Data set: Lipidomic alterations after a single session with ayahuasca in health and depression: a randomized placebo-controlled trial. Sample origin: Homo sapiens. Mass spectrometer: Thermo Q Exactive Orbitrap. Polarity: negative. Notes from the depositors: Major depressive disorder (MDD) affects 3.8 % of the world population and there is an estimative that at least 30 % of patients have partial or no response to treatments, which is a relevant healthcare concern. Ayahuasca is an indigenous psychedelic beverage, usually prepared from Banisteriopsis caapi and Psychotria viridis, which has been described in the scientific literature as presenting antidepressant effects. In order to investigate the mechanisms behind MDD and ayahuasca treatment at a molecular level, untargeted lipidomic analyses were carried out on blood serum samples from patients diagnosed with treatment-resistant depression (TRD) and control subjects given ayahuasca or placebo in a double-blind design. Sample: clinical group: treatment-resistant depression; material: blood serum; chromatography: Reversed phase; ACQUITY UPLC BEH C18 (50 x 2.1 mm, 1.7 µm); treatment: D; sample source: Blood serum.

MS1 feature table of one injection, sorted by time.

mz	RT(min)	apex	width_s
140.9721	8.23	1.3e5	56
551.3430	8.23	1.0e5	7
287.0447	8.23	9.9e4	7
241.1810	8.23	9.7e4	8
517.2798	8.23	9.0e4	6
165.0408	8.23	8.5e4	13
465.2537	8.24	2.3e5	4
221.0666	8.24	2.1e5	23
415.2327	8.24	1.6e5	15
446.2606	8.24	1.5e5	21
434.9326	8.24	1.3e5	19
183.0331	8.24	1.2e5	21
495.3176	8.24	1.0e5	3
471.2619	8.24	8.1e4	10
833.5193	8.25	4.1e5	6
660.5538	8.25	1.5e5	26
532.2868	8.25	1.4e5	16
327.2541	8.25	1.4e5	51
100.9336	8.25	1.4e5	18
125.0432	8.25	1.2e5	8
341.2701	8.25	1.1e5	7
431.3375	8.25	1.1e5	4
641.2609	8.26	1.4e5	4
381.3376	8.28	2.6e5	26
282.2524	8.28	1.6e5	32
345.2283	8.28	1.0e5	6
242.2208	8.29	2.7e5	29
516.3009	8.29	2.1e5	7
313.1652	8.29	1.5e5	28
485.2137	8.29	9.7e4	24
216.9919	8.30	2.6e5	15
778.5876	8.30	2.2e5	15
447.3343	8.30	1.6e5	10
789.6121	8.30	1.6e5	6
418.9135	8.30	1.5e5	16
487.2097	8.30	1.5e5	12
255.1240	8.30	1.3e5	25
298.1565	8.30	1.2e5	12
367.2609	8.30	1.2e5	7
174.9925	8.30	1.2e5	15
408.2871	8.30	1.1e5	6
256.9461	8.30	1.0e5	16
479.2872	8.31	1.3e5	6
586.3353	8.31	1.2e5	3
122.0329	8.31	1.2e5	13
397.3317	8.31	1.1e5	11
203.0288	8.31	9.8e4	6
448.2919	8.31	9.8e4	12
465.0321	8.32	2.4e5	25
522.2388	8.32	2.0e5	44
625.2860	8.32	1.7e5	4
525.3299	8.32	1.4e5	5
209.0044	8.32	1.3e5	20
473.2828	8.32	1.2e5	9
378.0591	8.32	1.2e5	13
390.9145	8.32	1.2e5	5
407.2937	8.34	1.9e5	24
141.0613	8.34	1.7e5	47
186.1136	8.34	1.3e5	4
113.0608	8.34	1.3e5	22
171.0662	8.34	8.3e4	4
465.4306	8.35	4.1e5	18
466.2822	8.35	3.5e5	13
202.0295	8.35	2.4e5	18
445.2674	8.35	2.3e5	11
351.2208	8.35	2.2e5	21
717.4635	8.35	1.7e5	4
271.2281	8.35	1.5e5	6
141.0624	8.35	1.3e5	16
676.2918	8.35	1.2e5	9
163.0401	8.35	1.2e5	18
203.9827	8.35	8.6e4	8
465.2536	8.36	2.3e5	6
475.2536	8.36	1.2e5	21
148.9702	8.36	1.0e5	7
529.2692	8.37	1.6e5	17
413.2206	8.37	1.2e5	10
141.0533	8.37	9.9e4	10
694.2483	8.37	9.7e4	7
465.0417	8.39	4.3e5	12
517.2799	8.39	1.8e5	4
377.0035	8.39	1.5e5	18
183.0331	8.39	1.5e5	35
302.9990	8.39	1.4e5	7
624.2355	8.39	1.3e5	8
347.1713	8.39	1.0e5	11
301.0112	8.39	9.3e4	5
227.1290	8.40	1.3e5	12
364.9856	8.40	1.2e5	9
840.5761	8.41	2.9e5	38
763.5883	8.41	1.4e5	7
200.1737	8.41	1.4e5	4
224.9930	8.41	1.3e5	7
159.9757	8.41	1.1e5	7
418.9137	8.42	1.6e5	5
127.0400	8.42	1.4e5	18
162.0197	8.42	1.3e5	20
257.1032	8.42	1.3e5	18
378.0591	8.42	1.2e5	4
173.0456	8.42	1.0e5	5
588.3072	8.42	8.9e4	10
545.2844	8.43	3.2e5	45
407.2653	8.43	2.6e5	9
336.9644	8.43	2.2e5	56
387.2033	8.43	1.6e5	24
301.1656	8.43	1.5e5	18
333.1552	8.43	1.4e5	7
116.0799	8.43	1.2e5	27
213.0153	8.43	1.1e5	10
312.2990	8.43	1.1e5	12
465.5741	8.45	4.3e5	9
563.2345	8.45	3.4e5	7
466.3373	8.45	2.9e5	15
509.3568	8.45	2.2e5	15
165.0408	8.45	1.8e5	4
495.3176	8.45	1.6e5	9
257.2397	8.45	1.3e5	17
328.9589	8.45	1.3e5	8
361.1871	8.45	9.9e4	4
337.2361	8.46	4.1e5	48
141.0225	8.46	2.9e5	26
317.1604	8.46	2.1e5	24
663.5295	8.46	1.8e5	17
271.2280	8.46	1.7e5	7
466.2650	8.46	1.7e5	6
431.2278	8.46	1.6e5	10
375.2030	8.46	1.1e5	6
137.0275	8.47	4.2e5	26
217.0144	8.47	2.9e5	6
847.6257	8.47	2.2e5	13
446.2465	8.47	1.8e5	4
267.2330	8.47	1.7e5	35
693.3021	8.47	1.4e5	8
209.0044	8.47	1.3e5	15
146.9690	8.47	1.3e5	4
331.1766	8.47	1.2e5	13
592.3210	8.47	1.1e5	10
315.1449	8.48	2.0e5	32
463.2934	8.48	1.8e5	41
329.1605	8.48	1.6e5	24
411.3483	8.48	1.5e5	20
461.2400	8.48	1.4e5	7
293.8915	8.48	1.3e5	4
256.9462	8.48	1.0e5	3
229.1444	8.50	1.2e5	4
317.1968	8.50	1.2e5	21
405.2134	8.50	1.2e5	7
465.0329	8.51	3.5e5	9
445.2663	8.51	2.3e5	4
157.0506	8.51	1.6e5	15
633.4943	8.51	1.3e5	9
389.1826	8.51	1.1e5	9
112.0016	8.52	1.8e5	30
174.9925	8.52	1.5e5	19
687.5409	8.52	1.2e5	7
256.9581	8.52	9.2e4	5
331.1399	8.53	1.8e5	29
357.1918	8.53	1.8e5	7
517.3018	8.53	1.5e5	5
274.9621	8.53	1.3e5	20
215.1288	8.53	1.2e5	9
192.1394	8.53	1.1e5	4
662.5285	8.54	4.4e5	32
846.6216	8.54	2.8e5	31
199.0457	8.54	2.2e5	6
913.5553	8.54	2.1e5	7
473.2808	8.54	2.1e5	7
565.2674	8.54	1.9e5	6
551.3428	8.54	1.6e5	7
394.9812	8.54	1.5e5	11
535.4718	8.54	1.5e5	26
228.0456	8.54	1.5e5	15
593.5154	8.54	1.4e5	20
259.1554	8.54	1.4e5	39
311.9018	8.54	1.4e5	9
403.3244	8.54	1.3e5	5
159.1026	8.54	1.2e5	4
276.9429	8.54	1.2e5	8
123.9020	8.54	8.5e4	9
423.3842	8.56	3.2e5	20
537.4878	8.56	2.8e5	9
487.2900	8.56	2.7e5	4
460.3307	8.56	2.4e5	23
196.9943	8.56	1.9e5	18
509.3517	8.57	3.1e5	4
323.2207	8.57	1.9e5	9
127.0400	8.57	1.9e5	7
532.2875	8.57	1.6e5	15
345.1555	8.57	1.1e5	4
548.3142	8.58	3.1e5	32
330.8929	8.58	1.7e5	36
229.1081	8.58	1.3e5	7
283.1553	8.58	1.2e5	7
131.0713	8.58	1.1e5	9
202.9970	8.58	1.1e5	3
317.1971	8.59	1.5e5	8
194.9887	8.59	1.1e5	4
354.0142	8.59	9.3e4	6
465.2536	8.60	3.1e5	7
141.0125	8.60	2.6e5	7
525.3094	8.60	2.3e5	21
282.2524	8.60	1.7e5	20
113.0608	8.60	1.7e5	18
301.0109	8.60	1.3e5	10
216.9917	8.62	3.3e5	12
200.1738	8.62	1.6e5	20
408.2866	8.62	1.4e5	14
358.9458	8.62	1.3e5	5
621.2622	8.63	2.3e5	28
687.5724	8.63	2.2e5	47
243.1602	8.63	1.8e5	35
224.9930	8.63	1.6e5	8
392.9052	8.63	1.4e5	7
659.5497	8.64	3.5e5	20
396.9834	8.64	2.3e5	26
549.2951	8.64	1.8e5	13
146.9690	8.64	1.5e5	8
245.1031	8.64	1.4e5	12
415.2335	8.64	1.3e5	15
466.3373	8.65	2.9e5	9
326.3149	8.65	1.5e5	9
442.9795	8.65	1.2e5	11
217.1079	8.65	1.1e5	10
269.0132	8.65	1.1e5	4
293.8911	8.65	1.0e5	8
112.9824	8.67	1.4e5	11
118.0411	8.67	1.4e5	7
297.2801	8.68	2.7e5	43
336.9099	8.68	1.9e5	35
691.3395	8.68	1.9e5	7
227.1290	8.68	1.8e5	5
141.0536	8.68	1.5e5	9
375.1660	8.68	1.5e5	6
229.0447	8.68	1.1e5	5
835.5352	8.69	3.0e5	6
431.3371	8.69	1.9e5	4
158.9889	8.69	1.2e5	8
465.0321	8.70	3.2e5	7
625.2872	8.70	2.8e5	17
717.4622	8.70	2.2e5	21
217.0879	8.70	1.8e5	34
300.0810	8.70	1.7e5	17
685.6004	8.70	1.7e5	7
256.9461	8.70	1.4e5	8
397.3314	8.70	1.3e5	7
558.3036	8.70	1.3e5	4
141.0921	8.70	1.1e5	7
256.2004	8.70	8.8e4	7
242.1763	8.71	2.5e5	23
257.1032	8.71	1.8e5	7
437.0255	8.71	1.8e5	17
466.5769	8.71	1.6e5	20
248.0801	8.71	1.5e5	9
357.1916	8.71	1.4e5	15
168.0197	8.71	1.3e5	52
271.2282	8.71	1.3e5	12
438.2778	8.71	1.3e5	6
327.1454	8.71	1.2e5	5
364.9860	8.71	1.1e5	7
525.3095	8.72	2.6e5	26
407.2924	8.72	2.4e5	3
627.3413	8.72	2.3e5	13
551.3431	8.72	1.9e5	11
203.0295	8.72	1.8e5	25
446.2606	8.72	1.6e5	20
378.0594	8.72	1.5e5	17
383.2806	8.72	1.4e5	6
159.1026	8.72	1.2e5	5
325.3114	8.74	3.7e5	32
641.2617	8.74	3.6e5	15
637.3056	8.74	3.0e5	7
731.4776	8.74	2.8e5	9
671.2967	8.74	2.8e5	11
681.3023	8.74	2.4e5	9
331.1399	8.74	1.8e5	22
343.1761	8.74	1.7e5	23
259.1190	8.74	1.5e5	12
465.2536	8.75	3.4e5	12
484.2648	8.75	3.4e5	44
544.2304	8.75	3.3e5	7
542.3006	8.75	3.2e5	20
391.3157	8.75	3.1e5	36
492.2467	8.75	3.0e5	36
495.3454	8.75	2.8e5	20
304.9642	8.75	2.7e5	40
776.6154	8.75	2.6e5	4
202.0296	8.75	2.5e5	7
377.0037	8.75	2.4e5	7
300.2628	8.75	2.0e5	18
778.5880	8.75	1.9e5	8
565.2676	8.75	1.8e5	9
298.1565	8.75	1.8e5	30
100.9336	8.75	1.6e5	7
588.3064	8.75	1.6e5	7
687.5428	8.75	1.6e5	12
509.3339	8.75	1.3e5	9
480.3251	8.76	4.3e5	57
515.2814	8.76	3.0e5	21
374.3013	8.76	2.7e5	6
203.9826	8.76	2.7e5	15
116.5793	8.76	1.7e5	66
411.3486	8.76	1.5e5	20
178.1238	8.76	1.3e5	12
403.2333	8.76	1.3e5	6
419.2651	8.76	1.3e5	4
192.1394	8.76	1.2e5	6
417.3408	8.77	2.7e5	61
228.2051	8.77	2.0e5	16
448.2911	8.77	1.6e5	7
461.2404	8.77	1.5e5	6
407.2652	8.79	2.5e5	19
466.0411	8.79	1.9e5	22
113.0608	8.79	1.8e5	10
331.1766	8.79	1.6e5	21
441.0192	8.79	1.4e5	6
217.0143	8.80	3.3e5	7
369.3013	8.80	2.3e5	25
580.3387	8.80	2.2e5	4
126.9050	8.80	1.9e5	100
603.3069	8.80	1.9e5	13
485.2134	8.80	1.8e5	6
173.0819	8.80	1.8e5	31
116.2039	8.80	1.8e5	60
235.9535	8.80	1.2e5	4
563.2759	8.81	3.2e5	33
793.5679	8.81	2.3e5	20
465.2441	8.81	2.2e5	5
358.9460	8.81	1.8e5	14
510.3532	8.81	1.5e5	4
361.1870	8.81	1.5e5	7
619.3243	8.81	1.4e5	12
311.9014	8.81	1.2e5	6
241.1446	8.81	1.2e5	12
621.2081	8.82	2.3e5	59
693.3013	8.82	2.1e5	15
387.3296	8.82	1.9e5	7
597.2179	8.82	1.8e5	24
628.3440	8.82	1.4e5	9
141.0108	8.83	2.5e5	5
360.0167	8.83	1.8e5	12
146.9629	8.83	1.7e5	4
126.9871	8.83	1.6e5	5
495.4423	8.83	1.5e5	12
169.0169	8.83	1.3e5	10
194.9886	8.83	1.2e5	12
403.1967	8.83	1.1e5	7
465.0330	8.85	3.5e5	10
445.2668	8.85	3.3e5	12
465.2348	8.85	2.7e5	12
319.0338	8.85	1.7e5	46
847.6261	8.85	1.7e5	18
173.1182	8.85	1.6e5	29
255.1239	8.85	1.2e5	9
180.0667	8.86	2.1e5	28
199.1340	8.86	1.8e5	25
407.1867	8.87	1.7e5	12
299.1500	8.87	1.6e5	58
176.9809	8.87	1.5e5	4
647.5113	8.87	1.5e5	6
227.1654	8.87	1.3e5	10
285.2708	8.88	2.3e5	22
408.2869	8.88	2.0e5	7
389.1818	8.88	1.3e5	14
116.0800	8.88	1.3e5	14
643.3558	8.88	1.2e5	14
465.0476	8.89	3.8e5	11
517.3016	8.89	2.1e5	6
217.1080	8.89	1.5e5	12
200.9452	8.89	1.4e5	20
537.4871	8.89	1.4e5	9
509.3156	8.89	1.3e5	5
394.9813	8.89	1.3e5	5
125.0971	8.89	1.3e5	17
202.9970	8.89	1.1e5	15
279.0396	8.89	1.1e5	5
465.2439	8.91	2.6e5	4
586.3338	8.91	2.6e5	29
407.2938	8.91	1.9e5	14
431.2279	8.91	1.8e5	22
370.8690	8.91	1.7e5	5
773.5328	8.91	1.3e5	7
387.0260	8.92	3.3e5	51
379.2523	8.92	2.1e5	12
276.9313	8.92	1.7e5	17
913.5572	8.92	1.7e5	12
270.2524	8.92	1.7e5	8
345.1555	8.92	1.6e5	12
291.0077	8.92	1.5e5	14
361.0117	8.92	1.4e5	6
134.8652	8.92	1.2e5	14
137.0275	8.93	4.2e5	7
697.3271	8.93	4.0e5	53
853.5369	8.93	2.2e5	8
466.0455	8.93	1.8e5	6
457.9983	8.93	1.6e5	8
243.1601	8.93	1.5e5	11
931.5666	8.93	1.5e5	4
633.4940	8.93	1.4e5	13
378.0590	8.93	1.4e5	6
387.2643	8.93	1.4e5	7
